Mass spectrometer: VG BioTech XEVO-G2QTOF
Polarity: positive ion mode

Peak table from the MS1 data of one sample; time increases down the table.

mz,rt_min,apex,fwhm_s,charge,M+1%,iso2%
158.987,7.51,1.3e2,1,-,-,-
139.992,7.51,2.9e2,2,-,-,-
223.099,7.51,1.8e2,2,-,-,-
580.342,7.52,1.7e2,3,-,-,-
225.186,7.52,1.4e2,5,-,-,-
165.985,7.52,1.2e2,1,-,-,-
113.962,7.53,1.5e2,1,-,-,-
113.015,7.53,2.2e2,2,-,-,-
101.072,7.53,1.2e2,2,-,-,-
497.276,7.54,1.5e2,2,-,-,-
156.991,7.54,1.5e2,2,-,-,-
158.004,7.54,1.3e2,1,-,-,-
316.289,7.54,2.2e2,2,-,-,-
91.504,7.55,1.7e2,1,-,-,-
85.075,7.55,1.2e2,1,-,-,-
269.212,7.55,2.4e2,1,-,-,-
253.219,7.56,2.1e2,3,-,-,-
163.040,7.56,1.6e2,7,-,-,-
581.334,7.56,1.2e2,1,-,-,-
128.952,7.57,2.0e2,4,-,-,-
182.965,7.57,1.5e2,3,-,-,-
171.136,7.57,1.1e2,1,-,-,-
130.967,7.58,1.6e2,5,-,-,-
497.283,7.58,2.3e2,2,-,-,-
110.022,7.61,2.8e2,4,-,-,-
295.225,7.61,1.7e2,3,-,-,-
91.502,7.61,3.0e2,2,-,-,-
169.977,7.61,1.6e2,4,-,-,-
186.954,7.61,1.5e2,5,-,-,-
156.993,7.61,1.4e2,3,-,-,-
142.124,7.62,1.5e2,5,-,-,-
144.982,7.62,1.1e2,4,-,-,-
149.928,7.63,1.8e2,1,-,-,-
185.151,7.63,1.6e2,2,-,-,-
223.983,7.63,1.6e2,2,-,-,-
113.015,7.63,1.6e2,1,-,-,-
141.982,7.63,1.7e2,3,-,-,-
131.534,7.63,1.4e2,5,-,-,-
147.931,7.63,1.2e2,2,-,-,-
130.049,7.64,1.7e2,6,-,-,-
130.970,7.64,1.5e2,1,-,-,-
113.017,7.64,1.6e2,5,-,-,-
165.980,7.64,1.4e2,2,-,-,-
197.154,7.64,1.2e2,2,-,-,-
140.995,7.64,1.2e2,4,-,-,-
163.038,7.65,2.1e2,2,-,-,-
171.991,7.66,1.5e2,7,-,-,-
171.149,7.66,1.2e2,3,-,-,-
184.991,7.67,1.7e2,2,-,-,-
163.043,7.67,1.1e2,1,-,-,-
182.963,7.67,1.2e2,4,-,-,-
142.122,7.67,2.1e2,3,-,-,-
182.985,7.67,1.4e2,3,-,-,-
197.150,7.67,1.4e2,2,-,-,-
156.988,7.68,1.7e2,4,-,-,-
188.958,7.68,1.6e2,3,-,-,-
112.519,7.68,2.1e2,4,-,-,-
281.246,7.68,1.6e2,3,-,-,-
153.127,7.69,1.7e2,4,-,-,-
131.533,7.69,1.7e2,1,-,-,-
253.215,7.69,2.0e2,3,-,-,-
186.980,7.70,2.3e2,2,-,-,-
110.019,7.70,3.1e2,2,-,-,-
149.931,7.70,1.7e2,3,-,-,-
195.994,7.70,1.4e2,4,-,-,-
225.192,7.70,1.3e2,1,-,-,-
251.203,7.71,1.5e2,5,-,-,-
163.040,7.72,2.1e2,2,-,-,-
199.169,7.73,2.8e2,1,-,-,-
130.052,7.73,1.7e2,2,-,-,-
111.525,7.74,2.5e2,1,-,-,-
511.201,7.74,2.6e2,6,-,-,-
141.982,7.74,1.4e2,5,-,-,-
184.991,7.74,1.2e2,4,-,-,-
158.000,7.75,1.5e2,2,-,-,-
188.959,7.75,1.1e2,3,-,-,-
90.504,7.75,3.4e2,2,-,-,-
295.222,7.75,1.2e2,4,-,-,-
91.505,7.78,1.9e2,3,-,-,-
148.062,7.78,1.6e2,5,-,-,-
131.533,7.78,1.5e2,3,-,-,-
94.044,7.78,1.4e2,5,-,-,-
190.955,7.78,1.4e2,5,-,-,-
182.959,7.78,1.6e2,1,-,-,-
128.950,7.78,1.4e2,5,-,-,-
223.990,7.79,2.3e2,2,-,-,-
147.932,7.80,1.6e2,6,-,-,-
89.505,7.80,1.2e2,1,-,-,-
182.983,7.80,1.2e2,2,-,-,-
112.519,7.80,1.9e2,6,-,-,-
186.956,7.80,1.5e2,2,-,-,-
130.048,7.80,1.9e2,2,-,-,-
213.182,7.80,1.6e2,6,-,-,-
130.007,7.80,1.4e2,1,-,-,-
102.033,7.81,1.7e2,3,-,-,-
169.977,7.81,1.4e2,2,-,-,-
190.956,7.82,1.6e2,2,-,-,-
130.965,7.82,1.3e2,2,-,-,-
139.985,7.82,1.9e2,1,-,-,-
130.050,7.82,1.3e2,7,-,-,-
195.995,7.82,1.2e2,3,-,-,-
131.532,7.82,1.2e2,2,-,-,-
269.208,7.82,2.1e2,8,-,-,-
181.158,7.82,1.3e2,2,-,-,-
171.147,7.82,1.2e2,2,-,-,-
223.987,7.83,2.1e2,1,-,-,-
281.245,7.84,1.4e2,7,-,-,-
111.521,7.84,2.7e2,4,-,-,-
163.036,7.85,1.8e2,3,-,-,-
199.166,7.85,1.7e2,7,-,-,-
182.982,7.85,1.6e2,1,-,-,-
163.148,7.85,1.4e2,1,-,-,-
148.064,7.85,1.3e2,2,-,-,-
251.192,7.85,1.2e2,2,-,-,-
269.212,7.86,2.5e2,3,-,-,-
318.305,7.86,1.8e2,2,-,-,-
188.956,7.86,1.8e2,4,-,-,-
251.203,7.86,1.4e2,8,-,-,-
154.991,7.86,1.1e2,2,-,-,-
90.508,7.86,2.1e2,2,-,-,-
295.224,7.86,1.6e2,2,-,-,-
142.122,7.87,2.7e2,6,-,-,-
184.991,7.87,2.4e2,1,-,-,-
113.018,7.87,2.0e2,3,-,-,-
163.039,7.87,1.7e2,3,-,-,-
225.184,7.88,1.2e2,1,-,-,-
318.301,7.88,2.1e2,4,-,-,-
171.153,7.88,1.2e2,2,-,-,-
139.985,7.89,2.1e2,3,-,-,-
281.251,7.89,1.8e2,3,-,-,-
110.019,7.89,1.9e2,2,-,-,-
148.058,7.90,1.9e2,2,-,-,-
90.501,7.90,1.2e2,1,-,-,-
139.988,7.91,2.3e2,4,-,-,-
114.016,7.91,1.7e2,2,-,-,-
186.981,7.91,1.7e2,4,-,-,-
295.223,7.91,1.6e2,1,-,-,-
213.181,7.91,1.4e2,3,-,-,-
139.993,7.92,1.3e2,5,-,-,-
111.518,7.92,1.3e2,1,-,-,-
153.124,7.92,1.6e2,3,-,-,-
269.210,7.93,2.0e2,2,-,-,-
113.016,7.93,1.8e2,3,-,-,-
140.995,7.93,1.5e2,3,-,-,-
297.241,7.93,1.4e2,3,-,-,-
295.227,7.95,1.9e2,3,-,-,-
293.207,7.95,1.5e2,3,-,-,-
178.992,7.95,1.2e2,3,-,-,-
170.087,7.96,1.3e2,4,-,-,-
281.246,7.96,2.2e2,3,-,-,-
296.125,7.96,2.1e2,5,-,-,-
453.279,7.96,2.0e2,3,-,-,-
182.960,7.96,1.9e2,3,-,-,-
147.075,7.96,1.2e2,2,-,-,-
488.299,7.97,3.4e2,1,-,-,-
125.094,7.97,1.4e2,5,-,-,-
275.605,7.97,1.6e2,4,-,-,-
123.080,7.97,1.4e2,5,-,-,-
182.985,7.97,1.3e2,2,-,-,-
190.959,7.98,2.0e2,2,-,-,-
147.929,7.98,1.5e2,7,-,-,-
130.048,7.99,1.7e2,2,-,-,-
130.964,7.99,1.6e2,6,-,-,-
112.519,7.99,1.6e2,1,-,-,-
163.040,7.99,1.6e2,1,-,-,-
188.956,7.99,1.4e2,5,-,-,-
94.043,7.99,1.4e2,1,-,-,-
281.248,7.99,2.7e2,4,-,-,-
171.146,7.99,1.2e2,3,-,-,-
516.345,8.00,2.0e2,2,-,-,-
186.975,8.00,1.3e2,2,-,-,-
182.964,8.01,1.6e2,3,-,-,-
148.065,8.01,1.5e2,2,-,-,-
186.985,8.01,1.9e2,3,-,-,-
113.019,8.01,1.6e2,3,-,-,-
128.947,8.01,1.5e2,1,-,-,-
132.532,8.01,1.4e2,2,-,-,-
453.275,8.01,1.3e2,1,-,-,-
227.203,8.01,1.1e2,2,-,-,-
90.503,8.02,2.2e2,2,-,-,-
156.994,8.02,1.7e2,1,-,-,-
91.506,8.02,1.4e2,2,-,-,-
190.962,8.02,1.2e2,1,-,-,-
281.253,8.02,2.0e2,3,-,-,-
163.038,8.03,2.4e2,1,-,-,-
147.934,8.04,1.8e2,2,-,-,-
128.949,8.04,1.3e2,1,-,-,-
190.956,8.04,1.2e2,3,-,-,-
169.979,8.04,1.6e2,2,-,-,-
251.202,8.04,1.4e2,2,-,-,-
113.015,8.05,1.9e2,5,-,-,-
94.045,8.05,1.3e2,1,-,-,-
131.535,8.05,1.1e2,3,-,-,-
163.034,8.05,1.3e2,3,-,-,-
153.123,8.06,1.2e2,2,-,-,-
141.984,8.06,2.0e2,2,-,-,-
213.186,8.06,1.8e2,2,-,-,-
91.502,8.06,1.2e2,4,-,-,-
269.209,8.07,1.3e2,2,-,-,-
186.957,8.07,1.2e2,1,-,-,-
141.982,8.07,1.9e2,2,-,-,-
279.231,8.07,1.5e2,4,-,-,-
213.183,8.07,1.4e2,5,-,-,-
130.968,8.07,1.4e2,3,-,-,-
131.533,8.08,2.0e2,1,-,-,-
199.169,8.08,1.9e2,1,-,-,-
188.959,8.08,1.7e2,2,-,-,-
149.929,8.08,1.8e2,4,-,-,-
140.996,8.09,2.0e2,1,-,-,-
111.526,8.09,1.6e2,4,-,-,-
295.224,8.09,2.4e2,2,-,-,-
186.954,8.09,1.3e2,3,-,-,-
102.034,8.09,1.3e2,3,-,-,-
109.521,8.09,1.2e2,4,-,-,-
142.122,8.10,2.4e2,12,-,-,-
147.931,8.10,1.8e2,5,-,-,-
186.975,8.12,1.4e2,2,-,-,-
128.106,8.12,1.2e2,7,-,-,-
91.503,8.13,1.6e2,4,-,-,-
147.076,8.13,1.3e2,3,-,-,-
131.533,8.13,1.6e2,3,-,-,-
186.983,8.14,2.6e2,3,-,-,-
110.020,8.14,3.1e2,1,-,-,-
171.993,8.14,1.2e2,1,-,-,-
297.235,8.15,1.2e2,2,-,-,-
188.957,8.16,2.0e2,5,-,-,-
153.127,8.16,1.8e2,2,-,-,-
190.955,8.16,1.2e2,3,-,-,-
195.993,8.16,1.2e2,2,-,-,-
269.212,8.16,1.2e2,3,-,-,-
435.254,8.16,1.4e2,1,-,-,-
165.980,8.17,1.2e2,2,-,-,-
156.992,8.17,2.1e2,2,-,-,-
453.267,8.17,1.6e2,2,-,-,-
223.988,8.17,1.6e2,6,-,-,-
102.033,8.18,1.8e2,7,-,-,-
453.255,8.18,1.5e2,3,-,-,-
163.037,8.18,1.4e2,6,-,-,-
251.198,8.18,2.3e2,1,-,-,-
171.147,8.18,1.7e2,2,-,-,-
91.501,8.18,1.3e2,2,-,-,-
112.518,8.18,2.7e2,2,-,-,-
148.060,8.19,1.7e2,1,-,-,-
142.125,8.19,1.5e2,2,-,-,-
297.239,8.20,1.7e2,3,-,-,-
90.504,8.20,3.5e2,5,-,-,-
325.240,8.20,1.8e2,3,-,-,-
213.183,8.20,1.5e2,1,-,-,-
131.532,8.20,1.4e2,2,-,-,-
325.172,8.20,1.2e2,2,-,-,-
269.207,8.21,2.0e2,2,-,-,-
295.225,8.21,2.7e2,2,-,-,-
223.985,8.21,1.9e2,3,-,-,-
140.993,8.21,1.3e2,2,-,-,-
91.503,8.22,2.3e2,2,-,-,-
281.241,8.22,2.8e2,1,-,-,-
158.963,8.22,2.2e2,2,-,-,-
195.997,8.22,1.1e2,2,-,-,-
156.987,8.23,1.7e2,3,-,-,-
190.955,8.24,1.8e2,1,-,-,-
149.932,8.24,1.3e2,6,-,-,-
199.170,8.24,1.3e2,2,-,-,-
182.962,8.24,1.2e2,3,-,-,-
186.956,8.24,1.5e2,4,-,-,-
163.042,8.25,1.4e2,3,-,-,-
130.049,8.25,2.1e2,4,-,-,-
148.058,8.25,2.0e2,3,-,-,-
140.997,8.26,1.6e2,4,-,-,-
141.986,8.26,1.2e2,7,-,-,-
227.200,8.26,1.1e2,8,-,-,-
269.215,8.26,1.1e2,3,-,-,-
130.045,8.27,1.7e2,4,-,-,-
113.016,8.30,2.6e2,3,-,-,-
94.047,8.30,1.8e2,4,-,-,-
176.091,8.30,1.4e2,2,-,-,-
102.032,8.30,1.5e2,2,-,-,-
437.263,8.30,1.3e2,2,-,-,-
139.988,8.30,3.5e2,15,-,-,-
91.503,8.30,1.6e2,4,-,-,-
224.167,8.30,1.2e2,4,-,-,-
199.173,8.31,2.0e2,3,-,-,-
279.230,8.31,2.0e2,3,-,-,-
353.209,8.31,1.2e2,3,-,-,-
131.531,8.32,1.6e2,1,-,-,-
142.123,8.32,2.2e2,5,-,-,-
223.992,8.32,1.2e2,2,-,-,-
112.520,8.33,2.6e2,1,-,-,-
297.239,8.33,1.9e2,3,-,-,-
128.106,8.33,1.2e2,2,-,-,-
156.991,8.34,1.6e2,4,-,-,-
165.982,8.34,1.4e2,3,-,-,-
113.018,8.34,2.3e2,2,-,-,-
199.174,8.34,2.0e2,1,-,-,-
141.982,8.34,1.9e2,1,-,-,-
128.952,8.34,1.2e2,1,-,-,-
251.203,8.34,1.3e2,1,-,-,-
131.534,8.35,1.9e2,2,-,-,-
112.516,8.35,1.8e2,1,-,-,-
130.049,8.35,2.5e2,2,-,-,-
102.035,8.35,1.5e2,3,-,-,-
147.929,8.35,1.3e2,2,-,-,-
190.957,8.35,1.3e2,2,-,-,-
148.059,8.36,1.2e2,6,-,-,-
163.038,8.36,2.1e2,8,-,-,-
195.992,8.37,1.5e2,3,-,-,-
169.971,8.37,1.3e2,1,-,-,-
142.118,8.37,1.8e2,2,-,-,-
195.175,8.37,1.8e2,2,-,-,-
353.271,8.38,1.4e2,3,-,-,-
443.312,8.38,1.1e2,3,-,-,-
188.960,8.38,1.9e2,3,-,-,-
227.197,8.39,1.6e2,1,-,-,-
156.991,8.39,1.7e2,2,-,-,-
188.955,8.39,1.4e2,3,-,-,-
297.236,8.39,1.5e2,2,-,-,-
147.932,8.39,1.2e2,9,-,-,-
112.517,8.40,2.5e2,1,-,-,-
141.980,8.40,1.7e2,1,-,-,-
195.994,8.40,1.4e2,2,-,-,-
281.238,8.40,1.2e2,2,-,-,-
130.050,8.41,2.1e2,2,-,-,-
102.034,8.41,1.4e2,3,-,-,-
113.013,8.41,1.2e2,2,-,-,-
142.118,8.41,2.5e2,2,-,-,-
149.932,8.41,1.7e2,1,-,-,-
213.183,8.41,1.1e2,3,-,-,-
90.504,8.42,3.2e2,2,-,-,-
279.233,8.42,2.4e2,2,-,-,-
223.989,8.42,2.1e2,2,-,-,-
141.985,8.42,2.0e2,1,-,-,-
131.531,8.42,1.8e2,2,-,-,-
297.251,8.42,1.7e2,2,-,-,-
295.227,8.42,1.4e2,2,-,-,-
113.016,8.43,2.4e2,2,-,-,-
149.929,8.43,1.8e2,1,-,-,-
141.960,8.43,1.2e2,2,-,-,-
158.963,8.44,2.3e2,2,-,-,-
112.517,8.45,2.3e2,7,-,-,-
190.956,8.45,1.4e2,6,-,-,-
213.187,8.45,1.2e2,3,-,-,-
297.246,8.47,1.7e2,7,-,-,-
109.519,8.47,1.1e2,3,-,-,-
199.170,8.48,1.2e2,3,-,-,-
171.147,8.48,1.5e2,3,-,-,-
113.013,8.49,1.5e2,2,-,-,-
130.048,8.49,2.2e2,2,-,-,-
91.505,8.49,1.4e2,2,-,-,-
110.019,8.50,2.7e2,4,-,-,-
142.120,8.50,2.3e2,6,-,-,-
297.242,8.50,2.0e2,4,-,-,-
147.931,8.50,1.5e2,1,-,-,-
130.966,8.50,1.1e2,2,-,-,-
213.183,8.50,1.9e2,1,-,-,-
295.228,8.50,1.5e2,2,-,-,-
175.148,8.50,1.1e2,2,-,-,-
186.975,8.51,1.4e2,3,-,-,-
131.533,8.51,2.0e2,4,-,-,-
102.033,8.51,1.8e2,3,-,-,-
181.122,8.52,3.3e2,4,-,-,-
112.519,8.52,1.7e2,3,-,-,-
449.104,8.52,1.1e2,4,-,-,-
281.248,8.52,3.6e2,2,-,-,-
90.503,8.52,2.2e2,3,-,-,-
156.995,8.52,1.7e2,2,-,-,-
113.020,8.52,1.2e2,1,-,-,-
156.990,8.53,2.5e2,3,-,-,-
142.124,8.53,2.4e2,3,-,-,-
140.996,8.53,2.0e2,4,-,-,-
101.069,8.53,1.2e2,2,-,-,-
213.152,8.53,3.3e2,1,-,-,-
342.297,8.53,1.2e2,2,-,-,-
297.235,8.54,1.4e2,3,-,-,-
94.045,8.55,2.0e2,1,-,-,-
251.196,8.55,1.4e2,2,-,-,-
186.984,8.55,2.1e2,2,-,-,-
213.186,8.55,1.8e2,5,-,-,-
223.992,8.55,1.6e2,2,-,-,-
182.960,8.55,1.3e2,4,-,-,-
564.400,8.57,1.3e2,2,-,-,-
113.016,8.57,2.6e2,1,-,-,-
297.246,8.57,1.9e2,5,-,-,-
165.980,8.57,1.2e2,4,-,-,-
163.040,8.58,3.0e2,2,-,-,-
293.216,8.58,1.2e2,2,-,-,-
213.179,8.58,1.1e2,1,-,-,-
91.503,8.58,2.2e2,1,-,-,-
188.961,8.58,1.2e2,4,-,-,-
141.982,8.59,1.7e2,2,-,-,-
156.987,8.59,1.3e2,1,-,-,-
94.046,8.59,1.7e2,1,-,-,-
158.961,8.59,2.8e2,8,-,-,-
251.202,8.59,1.8e2,3,-,-,-
169.976,8.60,1.8e2,3,-,-,-
130.049,8.60,1.6e2,1,-,-,-
223.988,8.60,1.3e2,2,-,-,-
158.959,8.60,2.9e2,2,-,-,-
281.246,8.60,1.9e2,3,-,-,-
149.930,8.61,1.5e2,5,-,-,-
158.001,8.61,1.2e2,5,-,-,-
353.212,8.61,1.5e2,3,-,-,-
